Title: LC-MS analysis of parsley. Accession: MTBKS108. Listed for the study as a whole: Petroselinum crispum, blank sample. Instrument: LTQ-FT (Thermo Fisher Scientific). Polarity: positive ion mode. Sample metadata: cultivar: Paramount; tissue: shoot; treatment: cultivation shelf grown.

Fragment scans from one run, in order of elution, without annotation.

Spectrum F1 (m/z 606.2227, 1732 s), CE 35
588.313 (999)
474.333 (547)
567.245 (357)
587.368 (345)
344.383 (314)
540.785 (308)
508.346 (300)
563.477 (265)
485.410 (244)
444.347 (244)
458.711 (216)
560.324 (194)
430.291 (193)
187.026 (175)
443.345 (169)
452.281 (159)
265.876 (159)
377.738 (159)
440.911 (146)
312.303 (142)
472.333 (140)
475.545 (140)
552.367 (138)
594.670 (126)
295.003 (125)
518.917 (125)
368.692 (118)
310.054 (118)

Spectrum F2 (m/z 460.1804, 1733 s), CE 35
166.032 (999)
314.075 (246)
167.041 (230)
443.088 (65)
438.212 (54)
291.103 (36)

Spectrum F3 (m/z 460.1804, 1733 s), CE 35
166.002 (999)

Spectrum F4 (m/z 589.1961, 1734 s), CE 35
571.157 (999)
570.257 (940)
562.746 (814)
569.464 (757)
413.020 (582)
552.832 (568)
497.454 (502)
288.162 (464)
499.666 (443)
344.112 (434)
411.156 (431)
460.543 (404)
337.359 (394)
473.194 (383)
360.308 (378)
508.385 (373)
426.494 (363)
523.374 (361)
307.167 (307)
339.298 (271)
376.288 (254)
503.340 (254)
295.174 (238)
479.286 (218)
500.282 (207)
553.566 (200)
458.323 (187)
581.766 (185)

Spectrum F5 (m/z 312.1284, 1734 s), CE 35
276.878 (999)
230.956 (237)
249.063 (93)
259.116 (52)
105.005 (27)
265.995 (21)

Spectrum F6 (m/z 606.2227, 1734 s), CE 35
395.302 (999)
429.466 (725)
413.228 (655)
474.038 (636)
524.347 (564)
588.200 (491)
443.243 (442)
444.117 (382)
373.373 (372)
369.441 (365)
472.517 (350)
296.203 (342)
499.468 (289)
587.361 (282)
536.305 (275)
303.231 (270)
371.074 (247)
407.275 (246)
440.147 (240)
550.996 (236)
493.295 (235)
316.774 (234)
325.253 (232)
233.223 (232)
454.272 (223)
490.081 (199)
312.383 (194)
420.977 (179)

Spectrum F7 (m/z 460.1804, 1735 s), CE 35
166.015 (999)
167.095 (591)
314.171 (546)
443.246 (126)
417.311 (67)
291.070 (51)
386.303 (46)
231.153 (41)
313.184 (30)
416.458 (25)
438.317 (24)
401.106 (23)
212.793 (23)

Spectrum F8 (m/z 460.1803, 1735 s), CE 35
166.012 (999)

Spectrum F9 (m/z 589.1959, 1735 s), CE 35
412.455 (999)
571.516 (837)
570.662 (775)
302.238 (508)
442.818 (436)
569.730 (416)
413.494 (383)
457.291 (345)
501.227 (321)
405.169 (296)
559.162 (283)
231.272 (245)
503.179 (244)
166.087 (239)
423.164 (229)
321.337 (223)
422.370 (213)
280.319 (186)
347.272 (170)
324.102 (170)
472.158 (166)
423.910 (151)
526.746 (142)
493.101 (133)
243.920 (125)
484.548 (124)
339.276 (115)
454.049 (114)

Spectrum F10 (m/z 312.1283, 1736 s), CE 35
276.891 (999)
230.972 (229)
248.883 (115)
259.092 (51)
105.011 (29)

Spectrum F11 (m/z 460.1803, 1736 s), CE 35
166.003 (999)
167.067 (118)
314.108 (82)
438.281 (24)
443.344 (21)

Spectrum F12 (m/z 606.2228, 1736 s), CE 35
443.320 (999)
569.382 (602)
588.096 (527)
422.167 (391)
587.280 (376)
372.124 (341)
472.179 (260)
561.282 (228)
473.206 (209)
531.022 (200)
458.889 (199)
562.199 (180)
357.269 (170)
360.267 (169)
363.118 (165)
208.930 (165)
520.262 (164)
596.903 (146)
300.235 (139)
342.219 (138)
381.120 (136)
395.447 (134)
474.196 (128)
396.356 (127)
546.999 (126)
428.516 (116)
423.289 (116)
341.028 (115)

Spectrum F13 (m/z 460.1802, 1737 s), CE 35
166.004 (999)

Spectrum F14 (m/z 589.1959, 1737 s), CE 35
570.958 (999)
346.185 (340)
262.078 (219)
431.467 (191)
529.455 (186)
514.093 (167)
298.973 (166)
468.062 (162)
441.486 (151)
373.369 (125)
481.455 (114)
295.209 (105)
542.816 (104)
560.669 (102)
405.747 (100)
261.122 (99)
347.186 (98)
288.360 (95)
360.260 (94)
503.186 (90)
571.954 (83)
551.313 (83)
489.593 (78)
524.723 (76)
527.466 (76)
409.315 (66)
187.089 (66)
442.422 (61)

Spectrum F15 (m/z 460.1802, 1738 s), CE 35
166.051 (999)
167.112 (744)
314.172 (187)
443.191 (103)
291.050 (57)
219.153 (39)
425.192 (34)
386.121 (28)
213.166 (22)

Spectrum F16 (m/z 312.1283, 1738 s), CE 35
276.863 (999)
231.098 (194)
249.022 (90)
259.016 (51)
104.910 (26)

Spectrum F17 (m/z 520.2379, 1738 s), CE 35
165.994 (999)
298.089 (59)
502.260 (41)
501.378 (28)
355.155 (21)

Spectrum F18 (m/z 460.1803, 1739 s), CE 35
166.024 (999)

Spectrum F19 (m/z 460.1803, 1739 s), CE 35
166.040 (999)
167.116 (593)
314.078 (258)
438.239 (93)
443.219 (67)
213.191 (45)
452.468 (45)
415.173 (39)
386.455 (29)
314.815 (21)

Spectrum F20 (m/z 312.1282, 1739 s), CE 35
276.876 (999)
230.916 (233)
248.845 (105)
259.005 (60)
105.035 (28)

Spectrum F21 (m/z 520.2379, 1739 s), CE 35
165.978 (999)
298.125 (52)
502.400 (32)
501.480 (29)
388.329 (22)
167.059 (22)
355.216 (21)

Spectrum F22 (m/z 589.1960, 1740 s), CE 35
346.378 (999)
413.131 (628)
574.263 (588)
425.207 (265)
570.143 (264)
530.259 (245)
457.224 (223)
528.961 (214)
291.317 (212)
456.186 (197)
470.710 (192)
409.325 (187)
474.295 (185)
398.412 (183)
231.274 (179)
572.176 (176)
541.402 (164)
503.185 (163)
438.981 (161)
571.334 (160)
487.366 (159)
379.010 (155)
511.696 (151)
489.700 (151)
423.421 (137)
202.132 (130)
245.061 (127)
498.260 (123)

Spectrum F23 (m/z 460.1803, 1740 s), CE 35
165.984 (999)

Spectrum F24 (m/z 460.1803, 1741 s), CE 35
165.966 (999)
167.143 (719)
314.141 (226)
443.124 (77)
415.170 (64)
438.061 (57)
386.177 (39)
291.182 (32)
416.998 (22)
299.085 (20)

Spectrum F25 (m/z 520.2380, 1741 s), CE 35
165.996 (999)
298.190 (43)
167.142 (30)
502.304 (26)
501.413 (24)

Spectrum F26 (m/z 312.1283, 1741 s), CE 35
276.876 (999)
231.141 (229)
249.095 (84)
259.153 (57)
104.976 (30)
248.248 (24)

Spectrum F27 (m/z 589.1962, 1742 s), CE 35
570.274 (999)
427.180 (887)
558.006 (870)
522.933 (753)
423.148 (657)
346.116 (614)
413.353 (595)
407.245 (577)
543.288 (543)
405.385 (532)
442.261 (517)
571.090 (508)
260.077 (399)
531.401 (396)
166.119 (392)
328.688 (379)
580.107 (360)
245.228 (355)
523.590 (353)
388.381 (312)
525.154 (296)
529.373 (277)
573.053 (262)
387.297 (252)
473.280 (251)
225.016 (228)
399.386 (218)
325.315 (217)

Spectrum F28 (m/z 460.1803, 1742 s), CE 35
166.122 (999)

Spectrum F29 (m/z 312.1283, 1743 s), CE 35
276.894 (999)
230.916 (247)
249.045 (95)
259.014 (58)
104.940 (29)

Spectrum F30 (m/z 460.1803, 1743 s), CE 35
166.027 (999)
166.995 (210)
314.201 (55)
443.290 (42)
438.042 (22)
194.055 (20)
442.325 (20)

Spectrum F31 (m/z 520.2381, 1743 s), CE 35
166.034 (999)
501.382 (60)
502.359 (56)
167.079 (45)
298.136 (28)

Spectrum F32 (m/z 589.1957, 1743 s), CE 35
413.170 (999)
427.171 (415)
570.616 (367)
542.578 (359)
522.050 (358)
571.507 (345)
552.663 (313)
269.160 (278)
295.060 (273)
520.945 (235)
513.781 (204)
346.323 (200)
414.129 (189)
568.974 (188)
414.981 (185)
543.183 (171)
442.219 (170)
309.298 (170)
422.832 (167)
384.459 (131)
440.966 (131)
525.093 (129)
409.159 (125)
353.315 (125)
449.189 (121)
529.180 (118)
361.058 (117)
212.186 (115)

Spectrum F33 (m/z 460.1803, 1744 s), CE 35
165.991 (999)

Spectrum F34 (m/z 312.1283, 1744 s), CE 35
276.858 (999)
231.003 (241)
248.982 (92)
259.092 (58)
104.937 (33)
248.209 (24)

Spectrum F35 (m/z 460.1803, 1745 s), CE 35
166.039 (999)
167.102 (712)
314.163 (110)
443.354 (67)
415.195 (66)
291.090 (60)
438.155 (36)
213.083 (30)
442.459 (28)
298.705 (21)

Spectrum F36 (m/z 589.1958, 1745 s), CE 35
413.266 (999)
570.465 (512)
456.373 (432)
545.036 (423)
571.841 (212)
527.368 (199)
407.420 (197)
414.242 (192)
305.149 (182)
451.474 (181)
277.092 (179)
514.614 (177)
457.219 (176)
485.295 (160)
442.877 (155)
571.234 (153)
202.188 (131)
542.885 (127)
427.265 (123)
406.289 (121)
343.340 (119)
346.818 (116)
560.763 (112)
553.204 (111)
437.234 (109)
308.339 (109)
453.416 (96)
385.121 (95)

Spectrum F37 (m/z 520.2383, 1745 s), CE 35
166.080 (999)
501.368 (115)
502.408 (93)
167.104 (62)
337.118 (51)
336.066 (35)
335.195 (29)
355.224 (29)
298.088 (23)
391.233 (21)

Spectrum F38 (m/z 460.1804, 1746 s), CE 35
166.023 (999)

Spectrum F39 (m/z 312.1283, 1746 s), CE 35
276.862 (999)
231.099 (205)
249.095 (70)
259.117 (45)
105.030 (25)

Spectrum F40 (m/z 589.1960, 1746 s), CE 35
413.180 (999)
571.284 (341)
570.415 (262)
529.217 (159)
427.403 (158)
305.270 (132)
455.311 (114)
405.319 (103)
523.838 (101)
401.199 (94)
424.191 (92)
497.237 (87)
554.397 (77)
551.264 (72)
308.281 (71)
545.594 (68)
485.195 (63)
553.578 (63)
419.082 (63)
407.147 (62)
367.212 (61)
544.223 (60)
490.738 (57)
303.919 (57)
506.594 (56)
522.888 (56)
527.737 (56)
468.410 (56)

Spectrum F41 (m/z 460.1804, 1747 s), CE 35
166.011 (999)
167.137 (304)
314.061 (156)
443.114 (35)
291.167 (34)
442.331 (27)
415.130 (26)
438.077 (24)
219.092 (21)

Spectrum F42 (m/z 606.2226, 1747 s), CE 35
587.508 (999)
395.098 (516)
588.471 (397)
443.122 (372)
409.370 (330)
445.138 (287)
526.389 (283)
444.271 (254)
589.366 (250)
430.290 (238)
325.122 (236)
428.284 (216)
486.285 (201)
426.266 (178)
474.841 (171)
459.268 (162)
571.104 (159)
508.299 (158)
536.175 (153)
476.001 (152)
569.430 (148)
427.320 (145)
463.453 (140)
561.369 (139)
562.379 (135)
571.710 (134)
575.011 (133)
544.559 (123)

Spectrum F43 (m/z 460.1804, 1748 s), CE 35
166.025 (999)

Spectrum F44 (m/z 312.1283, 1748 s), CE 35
276.929 (999)
230.997 (212)
249.068 (72)
259.023 (54)
104.919 (26)

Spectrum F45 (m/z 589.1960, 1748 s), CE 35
413.250 (999)
570.626 (399)
571.604 (280)
544.961 (227)
344.331 (194)
524.281 (186)
579.633 (159)
553.109 (151)
441.151 (149)
515.620 (148)
450.382 (147)
427.518 (146)
346.131 (146)
526.703 (143)
485.157 (131)
231.065 (131)
543.230 (125)
559.079 (124)
407.074 (121)
402.334 (115)
305.013 (114)
372.245 (100)
563.087 (99)
351.195 (97)
458.356 (95)
539.395 (91)
429.486 (89)
425.243 (88)

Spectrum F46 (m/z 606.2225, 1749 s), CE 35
587.288 (999)
588.235 (901)
443.212 (516)
399.403 (369)
395.169 (358)
444.197 (311)
439.949 (288)
396.263 (260)
313.191 (249)
432.844 (219)
474.544 (205)
427.238 (203)
562.190 (180)
458.480 (173)
400.117 (170)
415.693 (169)
551.475 (169)
473.261 (167)
584.437 (164)
322.156 (162)
526.341 (154)
241.092 (153)
325.757 (149)
426.119 (143)
430.356 (136)
208.147 (128)
421.110 (121)
408.266 (119)

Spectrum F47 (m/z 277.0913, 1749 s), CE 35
230.916 (999)
235.165 (983)
259.169 (910)
126.966 (475)
268.185 (206)
241.204 (179)
229.115 (147)
249.113 (142)
257.972 (127)
210.775 (122)
217.077 (86)
175.093 (85)
234.244 (81)
205.161 (78)
260.235 (76)
196.191 (65)
233.108 (62)
171.149 (61)
189.174 (54)
200.009 (52)
172.162 (51)
173.026 (51)
177.095 (48)
212.949 (43)
223.044 (37)
221.054 (35)
187.046 (34)
154.970 (34)

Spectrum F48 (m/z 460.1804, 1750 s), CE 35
166.015 (999)

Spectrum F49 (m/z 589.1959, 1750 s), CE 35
413.226 (999)
431.254 (228)
506.695 (206)
545.332 (156)
571.233 (149)
457.305 (130)
503.107 (115)
473.415 (111)
391.305 (101)
484.350 (98)
326.203 (98)
580.128 (85)
406.665 (82)
570.073 (80)
528.502 (77)
356.673 (71)
455.358 (69)
524.754 (62)
461.410 (60)
371.261 (59)
427.043 (56)
373.030 (50)
442.342 (49)
465.797 (48)
439.317 (48)
424.901 (38)
281.241 (38)
229.286 (36)

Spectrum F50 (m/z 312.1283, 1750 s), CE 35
276.880 (999)
231.001 (221)
248.855 (104)
259.100 (51)
104.998 (24)

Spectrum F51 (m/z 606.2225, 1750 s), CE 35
587.646 (999)
395.337 (933)
570.075 (507)
562.328 (406)
442.791 (394)
485.237 (371)
586.242 (317)
490.466 (297)
430.122 (296)
443.687 (283)
463.231 (259)
543.475 (236)
416.164 (213)
588.549 (206)
399.028 (200)
444.395 (196)
338.035 (195)
596.606 (186)
390.985 (171)
576.501 (165)
425.239 (162)
243.197 (160)
519.061 (157)
508.190 (149)
427.295 (148)
331.053 (144)
336.658 (141)
458.881 (141)
